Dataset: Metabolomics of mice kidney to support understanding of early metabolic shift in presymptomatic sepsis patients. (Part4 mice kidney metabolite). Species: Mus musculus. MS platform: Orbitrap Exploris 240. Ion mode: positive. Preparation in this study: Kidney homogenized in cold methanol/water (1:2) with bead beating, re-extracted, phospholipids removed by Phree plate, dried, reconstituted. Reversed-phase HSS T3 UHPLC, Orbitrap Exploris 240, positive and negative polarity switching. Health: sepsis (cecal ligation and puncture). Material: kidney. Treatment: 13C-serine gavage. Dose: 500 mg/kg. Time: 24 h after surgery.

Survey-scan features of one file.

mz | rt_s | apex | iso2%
281.051 | 497 | 4.5e5 | -
832.505 | 497 | 4.4e5 | -
346.135 | 497 | 4.1e5 | -
425.270 | 497 | 4.1e5 | -
430.888 | 497 | 4.0e5 | -
268.227 | 498 | 6.0e5 | -
700.427 | 498 | 4.8e5 | -
656.401 | 498 | 4.3e5 | -
325.201 | 499 | 4.8e5 | -
185.154 | 499 | 4.2e5 | -
645.401 | 500 | 1.4e6 | -
667.414 | 500 | 7.3e5 | -
689.427 | 500 | 4.4e5 | -
601.375 | 501 | 2.8e6 | -
623.388 | 501 | 2.1e6 | -
249.183 | 501 | 1.4e6 | -
209.190 | 501 | 1.1e6 | -
191.179 | 501 | 9.9e5 | -
135.117 | 501 | 4.9e5 | -
153.127 | 501 | 4.1e5 | -
310.201 | 501 | 5.9e5 | -
469.296 | 502 | 2.9e6 | -
327.078 | 502 | 2.1e6 | -
294.206 | 502 | 9.1e5 | -
87.082 | 502 | 5.1e5 | -
272.258 | 502 | 5.0e5 | -
920.559 | 502 | 4.7e5 | -
221.117 | 502 | 4.3e5 | -
447.283 | 503 | 2.0e6 | -
231.159 | 503 | 1.5e6 | -
425.270 | 503 | 1.4e6 | -
788.480 | 503 | 1.4e6 | -
832.506 | 503 | 1.2e6 | -
876.532 | 503 | 7.7e5 | -
403.257 | 503 | 7.0e5 | -
119.034 | 503 | 4.0e5 | -
700.427 | 503 | 2.1e6 | -
656.401 | 503 | 1.9e6 | -
744.454 | 503 | 1.8e6 | 18
568.348 | 503 | 1.1e6 | -
175.096 | 503 | 7.8e5 | -
682.290 | 503 | 5.5e5 | -
101.023 | 503 | 4.9e5 | -
269.173 | 503 | 3.9e5 | -
612.375 | 504 | 1.5e6 | -
524.322 | 504 | 8.2e5 | -
480.296 | 504 | 5.6e5 | -
309.206 | 505 | 1.5e6 | -
345.275 | 505 | 2.7e6 | -
367.257 | 505 | 4.1e5 | -
239.164 | 507 | 1.7e6 | -
189.073 | 507 | 1.3e6 | -
183.102 | 507 | 4.9e5 | -
310.201 | 507 | 7.9e5 | -
198.185 | 508 | 9.1e5 | -
301.249 | 509 | 5.8e5 | -
324.275 | 509 | 2.8e6 | -
291.196 | 509 | 1.0e6 | -
331.188 | 509 | 9.0e5 | -
365.278 | 510 | 9.7e5 | -
240.232 | 510 | 4.4e5 | -
280.248 | 511 | 7.1e5 | -
263.222 | 511 | 5.1e5 | -
161.096 | 512 | 3.1e6 | -
277.180 | 512 | 2.4e6 | -
354.285 | 512 | 2.0e6 | -
203.107 | 512 | 1.7e6 | -
221.117 | 512 | 1.3e6 | -
238.144 | 512 | 6.2e5 | -
294.206 | 512 | 4.4e5 | -
235.169 | 517 | 1.1e6 | -
256.300 | 517 | 7.6e5 | -
171.102 | 520 | 2.9e6 | -
267.157 | 520 | 8.4e5 | -
189.112 | 520 | 6.4e5 | -
129.055 | 520 | 6.1e5 | -
87.044 | 520 | 6.1e5 | -
297.242 | 522 | 5.7e5 | -
337.235 | 522 | 5.0e5 | -
332.280 | 522 | 4.9e5 | -
279.232 | 522 | 4.9e5 | -
315.253 | 522 | 4.1e5 | -
382.296 | 522 | 4.4e5 | -
315.264 | 523 | 6.9e5 | -
212.201 | 526 | 4.8e5 | -
444.362 | 528 | 1.4e6 | -
451.276 | 528 | 1.2e6 | -
613.170 | 528 | 6.2e5 | -
503.290 | 528 | 5.1e5 | -
474.354 | 528 | 4.9e5 | -
457.358 | 528 | 4.4e5 | -
497.273 | 528 | 3.9e5 | -
202.078 | 529 | 3.0e6 | -
429.340 | 529 | 3.0e6 | -
841.654 | 529 | 2.9e6 | -
540.269 | 529 | 2.0e6 | -
467.239 | 529 | 1.9e6 | -
879.551 | 529 | 1.9e6 | 24
863.589 | 529 | 1.7e6 | 33
91.738 | 529 | 1.5e6 | -
376.293 | 529 | 1.4e6 | -
93.628 | 529 | 1.2e6 | -
213.149 | 529 | 1.0e6 | -
93.853 | 529 | 9.9e5 | -
94.180 | 529 | 9.5e5 | -
91.849 | 529 | 8.5e5 | -
657.428 | 529 | 8.2e5 | -
868.657 | 529 | 7.6e5 | -
412.336 | 529 | 7.1e5 | -
413.320 | 529 | 6.5e5 | -
394.303 | 529 | 5.7e5 | -
846.610 | 529 | 5.6e5 | -
513.245 | 529 | 5.4e5 | -
107.588 | 529 | 5.1e5 | -
646.437 | 529 | 4.9e5 | -
673.396 | 529 | 4.0e5 | -
315.301 | 530 | 1.6e6 | -
824.627 | 530 | 9.0e5 | -
203.086 | 530 | 8.5e5 | -
316.321 | 530 | 6.6e5 | -
581.233 | 530 | 6.5e5 | -
782.570 | 530 | 4.8e5 | -
758.571 | 530 | 4.5e5 | -
783.553 | 530 | 1.7e6 | -
267.172 | 530 | 5.3e5 | -
257.211 | 531 | 1.1e6 | -
366.285 | 531 | 7.6e5 | -
349.259 | 531 | 7.3e5 | -
248.258 | 531 | 5.7e5 | -
310.311 | 532 | 1.3e6 | -
335.126 | 532 | 1.0e6 | -
265.216 | 532 | 5.0e5 | -
163.039 | 533 | 1.5e6 | -
195.102 | 533 | 5.2e5 | -
266.209 | 534 | 1.3e6 | -
269.248 | 534 | 6.1e5 | -
361.222 | 536 | 1.8e6 | -
383.204 | 536 | 7.8e5 | -
129.055 | 536 | 5.6e5 | -
281.173 | 536 | 4.6e5 | -
411.094 | 536 | 4.4e5 | -
149.045 | 536 | 4.3e5 | -
223.064 | 537 | 1.7e6 | -
222.183 | 537 | 1.3e6 | -
167.055 | 537 | 1.1e6 | -
371.101 | 537 | 9.5e5 | -
298.082 | 537 | 7.7e5 | -
299.062 | 537 | 5.8e5 | -
299.079 | 537 | 5.1e5 | -
317.115 | 539 | 4.7e5 | -
233.211 | 539 | 4.6e5 | -
181.050 | 539 | 4.3e5 | -
185.117 | 541 | 2.0e6 | -
399.236 | 542 | 6.3e5 | -
285.243 | 542 | 8.0e5 | -
271.227 | 543 | 1.3e6 | -
275.222 | 543 | 7.8e5 | -
292.285 | 543 | 6.8e5 | -
275.258 | 543 | 6.1e5 | -
191.086 | 544 | 2.2e6 | -
233.190 | 544 | 1.2e6 | -
380.301 | 545 | 1.6e6 | -
392.281 | 545 | 5.4e5 | -
719.492 | 545 | 8.6e5 | -
357.245 | 545 | 3.9e5 | -
397.237 | 546 | 6.5e5 | -
321.167 | 547 | 5.8e5 | -
297.082 | 547 | 1.2e6 | -
299.062 | 547 | 4.6e5 | -
200.201 | 548 | 1.1e6 | -
416.368 | 549 | 2.4e6 | -
421.323 | 549 | 7.0e5 | -
363.320 | 549 | 6.1e5 | -
712.981 | 550 | 4.5e5 | -
440.268 | 551 | 2.4e6 | -
443.205 | 551 | 2.1e6 | -
336.311 | 551 | 2.0e6 | -
421.223 | 551 | 1.2e6 | -
416.268 | 551 | 1.0e6 | -
247.227 | 551 | 7.7e5 | -
423.242 | 551 | 5.6e5 | -
886.228 | 551 | 9.7e5 | -
319.284 | 551 | 8.2e5 | -
459.179 | 551 | 8.1e5 | -
708.336 | 551 | 4.0e5 | -
709.635 | 551 | 3.9e5 | -
709.435 | 552 | 1.7e6 | -
709.687 | 552 | 6.9e5 | -
835.334 | 552 | 6.7e5 | -
789.480 | 552 | 4.8e5 | -
711.282 | 552 | 4.1e5 | -
787.871 | 553 | 2.4e6 | -
291.253 | 553 | 9.8e5 | -
789.370 | 553 | 8.9e5 | -
790.811 | 553 | 7.5e5 | -
427.267 | 553 | 6.1e5 | -
710.484 | 553 | 5.8e5 | -
308.280 | 553 | 5.6e5 | -
352.306 | 553 | 5.2e5 | -
747.510 | 553 | 5.1e5 | -
837.211 | 553 | 4.2e5 | -
886.728 | 553 | 7.5e5 | -
835.744 | 553 | 6.4e5 | -
710.584 | 553 | 5.6e5 | -
335.279 | 553 | 5.5e5 | -
710.636 | 553 | 4.4e5 | -
745.719 | 553 | 4.3e5 | -
746.458 | 554 | 2.6e6 | -
834.275 | 554 | 2.3e6 | -
709.135 | 554 | 1.5e6 | -
886.479 | 554 | 1.5e6 | -
273.185 | 554 | 1.2e6 | -
675.462 | 554 | 9.3e5 | -
746.879 | 554 | 9.2e5 | -
675.510 | 554 | 9.0e5 | -
675.701 | 554 | 8.9e5 | -
790.867 | 554 | 8.0e5 | -
746.247 | 554 | 6.7e5 | -
712.031 | 554 | 5.3e5 | -
786.980 | 554 | 5.1e5 | -
713.029 | 554 | 5.1e5 | -
787.034 | 554 | 4.8e5 | -
837.153 | 554 | 4.3e5 | -
835.216 | 554 | 4.2e5 | -
675.843 | 554 | 3.9e5 | -
887.914 | 554 | 3.8e5 | -
709.235 | 555 | 2.4e6 | -
746.774 | 555 | 1.9e6 | -
886.416 | 555 | 1.6e6 | -
886.354 | 555 | 1.5e6 | -
789.037 | 555 | 1.3e6 | -
675.605 | 555 | 1.2e6 | -
834.570 | 555 | 1.0e6 | -
675.654 | 555 | 1.0e6 | -
834.688 | 555 | 9.0e5 | -
709.035 | 555 | 8.9e5 | -
945.376 | 555 | 8.7e5 | -
886.166 | 555 | 8.7e5 | -
835.452 | 555 | 8.5e5 | -
746.984 | 555 | 8.1e5 | -
746.932 | 555 | 7.9e5 | -
747.984 | 555 | 7.5e5 | -
791.033 | 555 | 7.4e5 | -
789.428 | 555 | 7.2e5 | -
792.309 | 555 | 7.1e5 | -
748.826 | 555 | 6.9e5 | -
750.453 | 555 | 6.6e5 | -
749.295 | 555 | 6.6e5 | -
710.536 | 555 | 6.5e5 | -
749.612 | 555 | 6.4e5 | -
675.797 | 555 | 4.6e5 | -
889.910 | 555 | 4.4e5 | -
792.591 | 555 | 3.8e5 | -
746.668 | 555 | 3.0e6 | -
709.285 | 555 | 3.0e6 | -
709.336 | 555 | 2.6e6 | -
788.205 | 555 | 2.4e6 | -
709.385 | 555 | 2.3e6 | 20
834.099 | 555 | 1.7e6 | -
886.292 | 555 | 1.7e6 | -
675.559 | 555 | 1.6e6 | -
787.760 | 555 | 1.5e6 | -
394.280 | 555 | 1.2e6 | -
945.643 | 555 | 1.1e6 | -
789.259 | 555 | 1.0e6 | -
789.315 | 555 | 9.9e5 | -
945.242 | 555 | 9.7e5 | -
746.300 | 555 | 9.5e5 | -
834.745 | 555 | 8.9e5 | -
886.105 | 555 | 8.8e5 | -
834.628 | 555 | 7.7e5 | -
887.730 | 555 | 7.3e5 | -
711.435 | 555 | 6.8e5 | -
708.985 | 555 | 6.4e5 | -
711.883 | 555 | 6.2e5 | -
886.040 | 555 | 6.0e5 | -
749.558 | 555 | 6.0e5 | -
750.663 | 555 | 5.8e5 | -
945.710 | 555 | 5.8e5 | -
946.710 | 555 | 5.7e5 | -
792.254 | 555 | 5.4e5 | -
887.791 | 555 | 5.3e5 | -
837.623 | 555 | 4.6e5 | -
787.649 | 555 | 4.6e5 | -
750.506 | 555 | 4.0e5 | -
460.294 | 556 | 2.9e6 | -
380.337 | 556 | 2.8e6 | -
571.418 | 556 | 2.5e6 | -
834.334 | 556 | 2.5e6 | -
313.178 | 556 | 2.2e6 | -
787.816 | 556 | 2.0e6 | -
359.243 | 556 | 1.8e6 | -
834.510 | 556 | 1.5e6 | -
789.148 | 556 | 1.3e6 | -
886.541 | 556 | 1.2e6 | -
835.685 | 556 | 1.1e6 | -
487.232 | 556 | 1.0e6 | -
749.400 | 556 | 9.8e5 | -
835.627 | 556 | 9.8e5 | -
465.249 | 556 | 9.8e5 | -
747.615 | 556 | 9.3e5 | -
787.705 | 556 | 8.2e5 | -
790.923 | 556 | 8.0e5 | -
945.176 | 556 | 7.4e5 | -
887.604 | 556 | 7.3e5 | -
833.981 | 556 | 7.1e5 | -
749.664 | 556 | 7.1e5 | -
749.138 | 556 | 6.2e5 | -
837.271 | 556 | 5.6e5 | -
748.877 | 556 | 5.3e5 | -
753.135 | 556 | 5.1e5 | -
833.923 | 556 | 5.1e5 | -
678.126 | 556 | 4.9e5 | -
837.685 | 556 | 4.4e5 | -
787.092 | 556 | 4.4e5 | -
415.210 | 556 | 4.0e5 | -
109.101 | 556 | 3.9e5 | -
834.393 | 557 | 2.6e6 | -
746.405 | 557 | 2.5e6 | -
709.185 | 557 | 2.3e6 | -
183.174 | 557 | 2.2e6 | -
202.078 | 557 | 1.9e6 | -
709.485 | 557 | 1.4e6 | -
292.248 | 557 | 1.4e6 | -
747.773 | 557 | 1.2e6 | -
747.561 | 557 | 9.8e5 | -
788.316 | 557 | 9.5e5 | -
837.329 | 557 | 9.1e5 | -
886.667 | 557 | 8.0e5 | -
791.090 | 557 | 6.9e5 | -
363.311 | 557 | 6.5e5 | -
712.131 | 557 | 6.3e5 | -
712.181 | 557 | 6.2e5 | -
711.830 | 557 | 6.0e5 | -
945.109 | 557 | 5.6e5 | -
749.191 | 557 | 5.4e5 | -
790.369 | 557 | 5.4e5 | -
837.507 | 557 | 5.0e5 | -
95.085 | 557 | 5.0e5 | -
887.478 | 557 | 4.6e5 | -
203.086 | 557 | 4.5e5 | -
318.245 | 557 | 3.9e5 | -
834.216 | 557 | 3.0e6 | -
746.352 | 557 | 1.6e6 | -
746.827 | 557 | 1.5e6 | -
709.085 | 557 | 1.2e6 | -
789.092 | 557 | 1.2e6 | -
834.039 | 557 | 1.2e6 | -
945.309 | 557 | 1.0e6 | -
791.145 | 557 | 9.4e5 | -
790.978 | 557 | 8.7e5 | -
748.036 | 557 | 6.1e5 | -
712.082 | 557 | 5.3e5 | -
889.788 | 557 | 5.3e5 | -
789.536 | 557 | 4.4e5 | -
887.415 | 557 | 4.2e5 | -
837.564 | 557 | 4.2e5 | -
676.699 | 557 | 4.0e5 | -
790.701 | 557 | 3.8e5 | -
834.452 | 558 | 1.7e6 | -
709.536 | 558 | 1.5e6 | -
788.371 | 558 | 9.8e5 | -
268.227 | 558 | 9.7e5 | -
749.348 | 558 | 9.2e5 | -
191.179 | 558 | 8.3e5 | -
710.284 | 558 | 7.9e5 | -
835.569 | 558 | 7.3e5 | -
675.749 | 558 | 4.9e5 | -
834.158 | 559 | 2.6e6 | -
788.261 | 559 | 1.4e6 | -
837.390 | 559 | 8.2e5 | -
747.877 | 559 | 6.8e5 | -
790.483 | 559 | 4.7e5 | -
749.875 | 559 | 3.8e5 | -
711.981 | 559 | 7.7e5 | -
373.306 | 559 | 6.1e5 | -
749.243 | 559 | 5.8e5 | -
790.757 | 559 | 4.6e5 | -
429.319 | 561 | 6.9e5 | -
749.453 | 561 | 6.7e5 | -
531.258 | 561 | 5.1e5 | -
504.320 | 561 | 3.1e6 | -
710.335 | 561 | 7.5e5 | -
387.274 | 562 | 6.3e5 | -
542.325 | 562 | 4.0e5 | -
247.227 | 564 | 5.7e5 | -
427.267 | 565 | 3.1e6 | -
422.312 | 565 | 1.9e6 | -
548.347 | 565 | 1.7e6 | -
405.285 | 565 | 8.4e5 | -
397.272 | 566 | 2.9e6 | 6
739.607 | 566 | 2.0e6 | 13
271.190 | 566 | 3.8e5 | -
390.358 | 566 | 7.3e5 | -
267.268 | 566 | 5.4e5 | -
402.339 | 567 | 5.9e5 | -
697.433 | 567 | 4.3e5 | -
371.327 | 568 | 1.4e6 | -
512.416 | 569 | 2.7e6 | -
592.373 | 569 | 1.3e6 | -
